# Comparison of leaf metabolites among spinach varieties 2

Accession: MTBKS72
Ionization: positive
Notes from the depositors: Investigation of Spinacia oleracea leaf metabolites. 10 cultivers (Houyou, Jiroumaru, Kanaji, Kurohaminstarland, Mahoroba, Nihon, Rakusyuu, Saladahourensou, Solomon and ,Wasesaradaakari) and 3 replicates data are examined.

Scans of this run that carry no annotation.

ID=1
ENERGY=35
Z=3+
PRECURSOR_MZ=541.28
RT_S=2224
491.64 14.44%
498.09 4.54%
509.92 11.83%
525.92 8.80%
680.22 5.34%
736.72 100.00%
737.45 14.98%

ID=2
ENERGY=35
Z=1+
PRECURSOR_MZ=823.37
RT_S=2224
453.23 22.33%
480.40 73.88%
488.88 17.82%
553.47 43.53%
655.69 30.15%
669.65 29.98%
700.48 22.49%
719.32 17.18%
725.74 25.88%
729.48 16.25%
739.85 32.50%
747.05 24.12%
751.07 23.82%
755.78 22.83%
800.77 93.60%
805.00 65.77%
810.86 29.57%
814.11 100.00%

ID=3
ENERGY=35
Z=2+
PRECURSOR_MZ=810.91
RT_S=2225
666.05 12.33%
680.11 55.52%
722.41 7.14%
723.04 4.37%
736.59 100.00%
737.46 7.79%
787.93 9.87%
788.63 9.10%
793.23 7.54%
794.04 4.06%
801.61 4.03%
994.42 4.69%
1065.52 7.28%
1066.56 4.74%
1164.54 12.98%
1165.57 8.17%
1221.65 6.72%
1222.60 4.72%

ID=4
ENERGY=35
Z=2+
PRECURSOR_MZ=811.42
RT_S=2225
666.09 9.38%
679.89 21.96%
680.57 31.93%
722.74 11.43%
727.99 4.94%
736.66 100.00%
737.54 18.80%
788.23 17.87%
789.02 5.19%
793.27 7.77%
794.04 5.70%
801.80 5.55%
1065.52 6.12%
1066.57 5.19%
1164.61 14.06%
1165.56 11.52%
1221.61 6.51%
1222.58 6.41%

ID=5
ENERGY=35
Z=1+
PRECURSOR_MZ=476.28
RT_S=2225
335.27 100.00%

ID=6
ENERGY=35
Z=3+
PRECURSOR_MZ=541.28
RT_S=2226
491.62 9.39%
509.78 8.52%
525.93 5.33%
736.94 100.00%

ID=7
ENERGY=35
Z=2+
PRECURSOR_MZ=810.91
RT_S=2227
666.06 18.63%
679.59 5.75%
680.21 91.94%
722.67 21.00%
727.61 8.34%
736.40 100.00%
737.02 84.77%
788.13 36.18%
793.32 9.81%
793.99 5.84%
801.73 8.53%
994.46 7.71%
1065.50 14.25%
1066.53 6.45%
1164.54 28.81%
1165.53 18.27%
1221.53 9.33%
1222.53 8.81%

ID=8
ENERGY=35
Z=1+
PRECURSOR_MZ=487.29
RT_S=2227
159.39 4.33%
235.35 4.47%
325.25 56.45%
343.22 22.44%
359.31 7.21%
365.28 4.62%
367.31 4.04%
377.27 8.03%
391.36 19.95%
395.27 13.94%
409.39 21.33%
415.50 6.45%
433.41 10.59%
451.30 23.91%
468.69 9.04%
469.31 100.00%

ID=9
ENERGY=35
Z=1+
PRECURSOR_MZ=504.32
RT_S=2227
215.19 11.45%
233.14 25.15%
307.34 15.77%
325.17 100.00%
359.32 11.73%
377.30 11.32%
395.16 15.10%
469.35 27.59%
486.35 19.87%
487.01 28.91%

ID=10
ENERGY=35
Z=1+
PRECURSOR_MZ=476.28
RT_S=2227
335.30 100.00%

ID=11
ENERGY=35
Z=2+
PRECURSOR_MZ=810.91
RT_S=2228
665.85 8.08%
680.07 47.07%
680.93 5.48%
722.59 14.64%
727.68 5.35%
736.59 100.00%
737.39 12.10%
788.16 16.44%
793.26 5.74%
801.86 4.30%
994.49 4.95%
1065.43 6.09%
1164.51 17.88%
1165.50 9.30%
1221.60 7.31%
1222.65 4.66%

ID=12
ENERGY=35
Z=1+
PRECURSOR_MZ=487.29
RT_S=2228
215.15 13.02%
233.01 8.54%
307.31 4.45%
325.29 55.27%
343.20 32.89%
349.43 6.90%
367.36 4.16%
377.39 7.05%
391.29 13.78%
394.95 8.60%
398.86 4.12%
409.42 18.88%
431.28 4.78%
433.24 13.85%
451.44 24.48%
466.73 5.35%
469.33 100.00%

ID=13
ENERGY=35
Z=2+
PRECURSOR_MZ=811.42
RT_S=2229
666.60 10.50%
680.21 51.17%
681.03 14.28%
723.12 9.74%
736.71 100.00%
737.49 29.93%
788.24 17.26%
789.07 5.89%
793.22 4.58%
794.07 5.33%
801.96 8.33%
1065.48 5.15%
1066.55 6.59%
1164.55 12.71%
1165.54 16.08%
1166.58 4.51%
1222.60 6.06%

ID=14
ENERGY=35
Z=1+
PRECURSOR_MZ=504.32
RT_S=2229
215.20 15.21%
233.26 32.89%
307.25 12.76%
325.17 100.00%
341.31 7.62%
359.17 6.48%
377.24 22.34%
395.12 23.89%
469.24 42.48%
486.62 50.83%

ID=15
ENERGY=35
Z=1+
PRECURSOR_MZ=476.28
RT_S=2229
335.29 100.00%

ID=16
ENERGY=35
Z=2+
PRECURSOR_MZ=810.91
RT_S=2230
665.82 18.01%
666.52 9.14%
679.94 52.64%
680.60 50.15%
722.66 21.59%
728.27 8.29%
736.32 100.00%
736.95 89.60%
788.12 30.05%
793.29 15.98%
801.81 7.03%
994.50 5.94%
1065.43 13.39%
1066.50 6.62%
1164.45 26.68%
1165.59 14.60%
1221.53 13.38%
1222.69 8.28%

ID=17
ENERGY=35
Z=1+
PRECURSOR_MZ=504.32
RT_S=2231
184.11 4.35%
215.12 9.90%
233.26 24.84%
275.37 5.21%
307.24 11.80%
322.99 4.36%
325.25 100.00%
341.34 19.20%
359.26 21.34%
377.26 39.89%
395.24 45.29%
469.15 59.47%
486.40 40.26%
487.17 15.39%

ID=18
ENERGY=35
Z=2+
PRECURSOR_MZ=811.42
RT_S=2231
666.35 13.64%
680.23 44.04%
681.01 13.50%
722.94 12.76%
736.80 100.00%
737.53 22.75%
788.26 15.00%
789.04 8.42%
793.60 9.42%
802.11 6.38%
1066.48 6.87%
1164.49 9.12%
1165.56 16.54%
1166.61 5.18%
1222.57 5.82%

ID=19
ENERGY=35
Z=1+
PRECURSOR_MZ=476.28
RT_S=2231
335.31 100.00%

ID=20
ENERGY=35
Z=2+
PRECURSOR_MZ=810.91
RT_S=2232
666.10 25.42%
680.04 85.40%
681.08 8.94%
722.61 16.02%
727.68 10.64%
736.39 100.00%
737.00 80.32%
788.11 31.27%
793.17 12.66%
801.82 7.06%
994.53 7.03%
1065.51 13.53%
1066.49 6.37%
1164.54 30.08%
1165.54 17.21%
1166.67 4.94%
1221.48 10.38%
1222.52 5.36%

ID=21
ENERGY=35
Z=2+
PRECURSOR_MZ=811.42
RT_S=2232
666.41 20.35%
680.36 68.95%
681.37 7.97%
722.88 12.32%
723.58 7.66%
736.78 100.00%
737.51 38.33%
788.37 19.73%
789.20 5.55%
793.18 7.48%
793.93 5.51%
802.03 7.37%
1065.60 5.12%
1066.61 6.35%
1164.58 8.38%
1165.55 20.17%
1166.51 5.03%
1222.58 5.64%

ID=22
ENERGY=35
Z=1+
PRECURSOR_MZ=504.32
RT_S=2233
184.18 8.66%
215.32 13.65%
233.24 29.13%
275.28 5.83%
307.30 13.20%
323.31 8.27%
325.19 100.00%
341.24 24.02%
359.30 37.21%
377.27 70.41%
395.16 52.15%
469.25 93.41%
486.40 46.80%
487.20 15.93%

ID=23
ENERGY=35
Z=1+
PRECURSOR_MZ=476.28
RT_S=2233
335.32 100.00%

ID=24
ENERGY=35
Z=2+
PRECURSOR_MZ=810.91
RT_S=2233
666.02 14.20%
679.89 31.40%
680.50 19.97%
722.37 9.00%
723.07 5.48%
727.72 4.70%
736.58 100.00%
737.50 8.84%
788.10 14.76%
793.78 9.09%
801.77 4.64%
1065.51 7.04%
1066.41 4.49%
1164.56 17.80%
1165.53 8.48%
1221.49 4.96%
1222.60 4.02%

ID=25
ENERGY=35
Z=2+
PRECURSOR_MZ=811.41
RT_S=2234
665.78 4.12%
666.44 8.97%
679.78 16.87%
680.54 42.46%
722.77 13.65%
736.75 100.00%
737.54 18.82%
788.36 22.83%
789.18 4.04%
793.33 5.14%
794.05 6.32%
802.19 5.04%
1065.53 4.92%
1066.54 5.82%
1164.58 11.41%
1165.54 13.83%
1166.56 4.39%
1222.63 6.70%

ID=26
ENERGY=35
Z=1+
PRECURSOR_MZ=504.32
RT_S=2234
184.07 9.12%
215.12 13.55%
233.19 27.91%
275.34 8.82%
287.19 6.04%
293.13 4.17%
305.24 7.23%
307.23 10.28%
323.27 13.05%
325.14 91.70%
331.19 4.49%
341.21 33.81%
359.25 43.63%
377.27 89.89%
395.14 72.07%
469.18 100.00%
486.40 57.67%
487.17 21.18%

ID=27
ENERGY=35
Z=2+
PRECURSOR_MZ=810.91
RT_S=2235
666.10 14.16%
680.09 55.52%
680.99 4.81%
722.61 14.53%
727.75 6.62%
736.59 100.00%
737.42 9.49%
788.10 16.33%
789.03 4.24%
792.83 4.13%
793.62 7.21%
801.82 5.07%
1065.53 8.31%
1164.50 18.41%
1165.59 8.76%
1221.56 6.39%
1222.50 5.85%

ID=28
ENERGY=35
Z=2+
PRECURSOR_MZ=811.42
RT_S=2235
666.55 9.44%
680.17 53.91%
681.07 12.33%
722.67 12.50%
736.28 37.77%
737.03 100.00%
737.86 5.13%
788.21 21.33%
788.91 6.66%
793.17 6.95%
794.05 7.68%
801.99 6.01%
1065.48 5.98%
1164.50 13.93%
1165.49 15.75%
1166.53 6.43%
1221.55 4.85%
1222.57 7.79%

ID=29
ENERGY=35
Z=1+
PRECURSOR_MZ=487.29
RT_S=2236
179.28 7.33%
227.17 7.78%
257.41 6.26%
270.44 9.40%
275.74 9.74%
281.63 6.46%
308.03 14.73%
325.20 43.92%
343.08 28.66%
375.25 6.77%
391.48 13.55%
395.21 17.99%
408.41 7.96%
409.45 9.20%
415.41 6.75%
433.44 17.91%
451.32 19.14%
469.21 100.00%

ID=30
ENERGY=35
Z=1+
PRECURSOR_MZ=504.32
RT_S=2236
184.24 27.98%
212.91 4.46%
215.24 9.00%
233.28 21.17%
305.45 4.56%
307.25 16.98%
313.30 11.83%
323.23 16.19%
325.23 59.67%
329.09 10.93%
341.41 24.41%
359.26 50.59%
377.21 72.12%
395.15 56.15%
469.19 100.00%
486.45 58.45%
487.24 7.92%

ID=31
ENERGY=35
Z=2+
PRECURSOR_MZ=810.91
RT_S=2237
666.10 16.50%
680.12 51.22%
681.07 4.60%
722.31 7.78%
722.99 6.48%
727.77 4.52%
736.61 100.00%
737.46 9.32%
788.03 16.41%
793.28 8.54%
1065.50 8.59%
1164.50 19.86%
1165.54 7.42%
1221.55 6.02%
1222.64 4.38%

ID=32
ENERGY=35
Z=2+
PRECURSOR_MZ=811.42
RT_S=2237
666.18 12.98%
667.05 7.53%
679.84 17.96%
680.45 46.53%
722.77 11.96%
728.02 5.50%
736.49 55.42%
737.13 100.00%
788.36 21.89%
793.72 11.55%
801.74 4.99%
1065.40 7.26%
1066.53 7.24%
1164.58 11.87%
1165.57 16.27%
1166.56 5.31%
1221.54 4.48%
1222.60 6.56%

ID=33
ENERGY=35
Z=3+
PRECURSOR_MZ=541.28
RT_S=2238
491.57 12.95%
498.15 5.24%
509.93 10.34%
525.91 6.64%
736.83 100.00%

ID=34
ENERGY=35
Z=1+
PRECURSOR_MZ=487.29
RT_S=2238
167.26 15.19%
217.32 19.80%
271.31 36.43%
279.16 55.13%
283.26 18.16%
325.17 32.18%
343.34 17.18%
366.14 19.98%
370.42 10.79%
377.25 18.41%
406.89 30.57%
413.33 20.23%
428.16 23.51%
431.25 35.67%
441.30 14.59%
455.07 25.32%
469.39 33.76%
471.71 100.00%

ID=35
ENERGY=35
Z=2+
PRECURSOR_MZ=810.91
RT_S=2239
666.07 19.32%
680.05 79.83%
680.88 14.78%
722.68 18.65%
727.64 9.21%
736.37 100.00%
737.02 78.47%
788.11 30.15%
792.81 6.35%
793.66 9.93%
801.69 5.68%
994.44 5.51%
1065.51 15.67%
1066.54 5.67%
1164.56 26.07%
1165.55 18.60%
1221.59 12.93%
1222.60 6.62%

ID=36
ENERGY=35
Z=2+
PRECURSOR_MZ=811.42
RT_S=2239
666.18 17.52%
680.19 64.06%
681.00 16.00%
722.72 18.36%
736.32 56.35%
737.03 100.00%
788.24 20.18%
789.10 7.92%
793.08 7.84%
793.80 6.76%
801.84 11.69%
1065.52 7.29%
1066.56 7.17%
1164.56 19.12%
1165.60 17.10%
1166.58 7.08%
1221.61 11.35%
1222.50 7.21%

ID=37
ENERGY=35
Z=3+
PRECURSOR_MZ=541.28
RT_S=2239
491.53 11.88%
509.93 10.64%
525.49 4.03%
680.21 4.46%
736.70 100.00%
737.38 6.05%

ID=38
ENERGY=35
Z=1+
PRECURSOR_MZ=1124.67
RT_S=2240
994.58 7.37%
995.57 8.22%
1038.65 4.43%
1065.66 100.00%
1066.65 93.07%
1105.68 22.61%
1106.66 22.19%

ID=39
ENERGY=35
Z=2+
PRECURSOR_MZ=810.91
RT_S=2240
665.86 9.36%
666.52 4.02%
680.14 55.91%
722.36 7.08%
723.01 6.31%
727.76 4.77%
736.58 100.00%
737.43 13.56%
788.31 21.64%
793.16 6.32%
1065.51 8.45%
1164.53 16.56%
1165.55 9.00%
1221.60 7.17%

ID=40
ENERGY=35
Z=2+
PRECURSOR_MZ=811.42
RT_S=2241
666.21 14.37%
680.12 48.93%
680.88 17.35%
722.77 13.21%
736.39 35.91%
737.09 100.00%
788.23 16.49%
788.98 6.21%
793.27 7.31%
794.07 9.36%
801.83 6.93%
994.41 4.99%
1065.50 8.76%
1066.49 4.90%
1164.56 16.27%
1165.59 14.50%
1166.58 4.59%
1222.60 7.29%

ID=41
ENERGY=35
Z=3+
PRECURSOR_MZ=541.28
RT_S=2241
491.51 14.11%
498.05 5.45%
509.77 10.05%
526.03 8.11%
680.49 4.36%
736.43 36.50%
737.06 100.00%

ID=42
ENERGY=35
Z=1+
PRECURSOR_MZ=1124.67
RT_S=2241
994.58 5.65%
995.58 6.95%
1065.62 68.46%
1066.63 100.00%
1105.68 15.93%
1106.68 24.61%

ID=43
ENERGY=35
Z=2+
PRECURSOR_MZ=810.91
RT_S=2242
666.07 11.57%
679.82 27.39%
680.48 20.90%
722.62 12.61%
736.59 100.00%
737.36 9.39%
788.14 15.99%
793.04 5.04%
793.72 5.36%
994.46 5.73%
1065.49 5.81%
1164.50 13.71%
1165.64 8.21%
1221.58 9.08%

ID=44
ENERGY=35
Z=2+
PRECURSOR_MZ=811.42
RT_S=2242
666.40 14.21%
680.28 52.54%
681.12 13.42%
723.09 17.94%
728.19 7.12%
736.78 100.00%
737.48 32.40%
788.35 18.30%
789.15 11.44%
793.65 7.68%
802.18 6.86%
1065.59 7.21%
1066.52 7.98%
1164.56 6.74%
1165.53 22.17%
1166.51 8.78%
1221.58 4.46%
1222.63 9.81%

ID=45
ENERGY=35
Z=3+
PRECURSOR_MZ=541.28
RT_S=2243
491.53 10.84%
509.88 8.61%
525.86 8.54%
680.19 4.75%
736.82 100.00%

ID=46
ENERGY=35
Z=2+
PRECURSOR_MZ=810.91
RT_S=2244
666.12 18.51%
679.85 40.45%
680.53 31.40%
722.64 23.05%
727.71 10.44%
736.36 100.00%
737.04 85.99%
787.97 20.07%
788.67 16.31%
793.48 15.32%
801.79 6.04%
994.50 5.15%
1065.57 11.79%
1066.67 5.27%
1164.53 26.93%
1165.50 14.90%
1221.49 9.45%
1222.54 5.70%

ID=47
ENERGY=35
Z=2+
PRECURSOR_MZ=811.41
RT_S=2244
666.18 9.69%
679.98 17.30%
680.59 32.50%
722.97 12.93%
728.05 4.30%
736.94 100.00%
737.96 5.21%
788.39 9.14%
793.67 10.08%
802.60 4.70%
1066.52 4.71%
1164.51 7.10%
1165.63 10.58%
1222.62 5.67%

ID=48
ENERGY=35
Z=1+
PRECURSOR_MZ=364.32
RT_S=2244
305.32 100.00%

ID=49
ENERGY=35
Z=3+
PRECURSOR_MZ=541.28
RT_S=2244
491.59 12.92%
498.09 4.73%
509.88 10.81%
525.86 7.36%
680.29 4.59%
736.84 100.00%
737.49 8.53%

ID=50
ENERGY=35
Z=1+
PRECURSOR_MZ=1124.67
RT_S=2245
994.62 8.40%
995.67 6.13%
1065.68 100.00%
1066.64 92.68%
1105.67 22.81%
1106.66 24.41%

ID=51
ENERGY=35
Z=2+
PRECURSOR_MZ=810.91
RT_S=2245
665.81 7.93%
666.59 8.98%
680.04 51.17%
680.91 4.90%
722.38 7.97%
723.15 9.52%
727.69 5.57%
736.59 100.00%
737.41 11.09%
788.09 20.39%
793.11 5.61%
793.76 4.82%
1065.48 6.56%
1066.55 5.40%
1164.51 15.52%
1165.53 12.98%
1221.55 7.97%
1222.63 4.57%

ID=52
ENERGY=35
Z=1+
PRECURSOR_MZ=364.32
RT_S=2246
305.29 100.00%

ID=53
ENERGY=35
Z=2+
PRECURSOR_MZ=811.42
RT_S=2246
665.95 5.19%
666.61 13.20%
680.21 47.36%
681.06 13.83%
722.79 11.29%
723.58 5.09%
728.13 5.32%
736.76 100.00%
737.51 39.31%
788.32 18.05%
789.04 9.41%
793.63 10.19%
802.06 5.51%
1066.55 7.59%
1164.53 9.80%
1165.58 19.35%
1166.62 4.88%
1222.59 8.93%

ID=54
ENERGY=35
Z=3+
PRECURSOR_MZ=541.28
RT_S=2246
491.54 11.91%
498.08 4.13%
510.08 10.01%
525.73 7.06%
680.15 6.06%
736.80 100.00%
737.45 11.30%

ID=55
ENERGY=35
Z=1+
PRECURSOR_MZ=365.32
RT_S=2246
305.26 17.55%
306.23 100.00%

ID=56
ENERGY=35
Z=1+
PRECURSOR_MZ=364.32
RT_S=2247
305.27 100.00%

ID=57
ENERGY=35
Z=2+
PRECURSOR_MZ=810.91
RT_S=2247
666.05 11.02%
679.83 32.42%
680.49 23.68%
722.37 6.65%
723.01 4.89%
727.70 4.27%
736.55 100.00%
737.55 11.44%
788.10 19.36%
793.17 7.71%
794.11 4.32%
1065.51 7.37%
1164.54 18.79%
1165.54 9.24%
1221.57 6.43%
1222.63 6.32%

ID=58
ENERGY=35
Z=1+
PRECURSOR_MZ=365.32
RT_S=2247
305.26 16.05%
306.27 100.00%

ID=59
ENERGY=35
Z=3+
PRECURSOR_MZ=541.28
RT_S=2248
491.68 13.11%
509.92 9.67%
680.23 6.03%
736.75 100.00%
737.51 12.87%

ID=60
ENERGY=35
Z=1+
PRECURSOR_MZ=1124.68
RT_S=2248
995.67 6.32%
1065.77 36.13%
1066.67 100.00%
1105.86 9.02%
1106.74 24.54%

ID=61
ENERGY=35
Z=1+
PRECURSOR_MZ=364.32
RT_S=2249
305.28 100.00%

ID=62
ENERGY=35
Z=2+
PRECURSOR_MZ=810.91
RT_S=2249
666.11 25.98%
680.05 100.00%
680.89 8.69%
722.65 25.83%
727.76 7.62%
736.28 98.34%
737.01 92.38%
788.11 34.28%
788.97 6.35%
793.28 13.84%
801.67 8.53%
994.52 7.86%
1065.46 11.01%
1066.55 7.45%
1164.50 31.45%
1165.49 18.46%
1221.56 10.96%
1222.63 10.12%

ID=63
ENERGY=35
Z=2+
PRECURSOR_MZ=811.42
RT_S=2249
666.13 11.98%
679.81 17.69%
680.46 40.21%
722.70 13.78%
736.70 100.00%
737.54 23.22%
788.24 18.18%
793.33 9.20%
794.06 5.67%
801.81 7.67%
1065.46 7.24%
1066.52 6.49%
1164.56 12.12%
1165.57 13.46%
1221.61 4.51%
1222.59 5.61%

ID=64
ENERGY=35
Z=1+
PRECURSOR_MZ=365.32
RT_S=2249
305.44 23.45%
306.27 100.00%

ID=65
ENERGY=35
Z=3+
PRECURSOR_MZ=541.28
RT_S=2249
491.60 15.53%
498.09 5.30%
509.96 10.99%
525.95 6.11%
680.61 4.21%
736.89 100.00%

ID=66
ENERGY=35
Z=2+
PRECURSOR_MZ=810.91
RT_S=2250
666.07 27.83%
680.12 95.12%
681.00 5.86%
722.72 25.88%
727.62 8.86%
736.29 100.00%
736.96 88.87%
787.92 18.23%
788.59 21.84%
793.11 15.03%
801.76 7.93%
994.47 6.23%
1065.50 14.94%
1066.51 7.43%
1164.55 31.05%
1165.53 17.20%
1221.59 12.34%
1222.64 5.31%

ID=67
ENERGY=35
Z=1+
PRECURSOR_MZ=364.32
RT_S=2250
305.32 100.00%

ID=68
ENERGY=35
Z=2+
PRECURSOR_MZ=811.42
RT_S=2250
666.19 11.33%
666.95 4.94%
679.88 16.99%
680.52 36.84%
722.72 12.74%
736.72 100.00%
737.51 23.01%
788.20 17.60%
788.98 6.34%
793.75 10.21%
802.13 5.47%
1065.49 5.65%
1066.50 5.72%
1164.55 10.88%
1165.54 17.15%
1166.64 4.05%
1222.75 4.28%

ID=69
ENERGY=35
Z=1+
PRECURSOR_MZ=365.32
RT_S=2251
305.24 15.98%
306.26 100.00%

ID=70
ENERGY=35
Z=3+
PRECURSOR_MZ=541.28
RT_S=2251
491.57 10.03%
509.98 6.37%
680.28 4.47%
736.88 100.00%

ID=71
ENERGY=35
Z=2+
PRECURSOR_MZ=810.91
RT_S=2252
666.03 12.20%
680.03 54.30%
680.98 5.79%
722.69 15.95%
736.57 100.00%
737.43 9.53%
788.09 19.67%
793.54 13.43%
801.68 6.57%
1065.44 6.73%
1066.41 4.27%
1164.59 16.98%
1165.55 8.79%
1221.66 8.58%

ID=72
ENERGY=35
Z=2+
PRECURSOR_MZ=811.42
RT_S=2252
666.26 9.27%
667.08 4.75%
679.81 18.36%
680.57 46.46%
722.75 11.00%
727.92 7.65%
736.46 42.65%
737.13 100.00%
788.49 26.39%
793.36 4.94%
793.99 5.92%
1065.61 5.45%
1066.57 5.69%
1164.53 11.49%
1165.55 17.04%
1166.50 5.92%
1221.47 4.97%
1222.58 8.72%

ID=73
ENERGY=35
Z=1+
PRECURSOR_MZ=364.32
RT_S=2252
305.30 100.00%

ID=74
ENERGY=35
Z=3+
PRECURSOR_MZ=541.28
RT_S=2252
491.63 10.95%
509.92 7.43%
525.95 4.93%
680.29 4.23%
736.88 100.00%
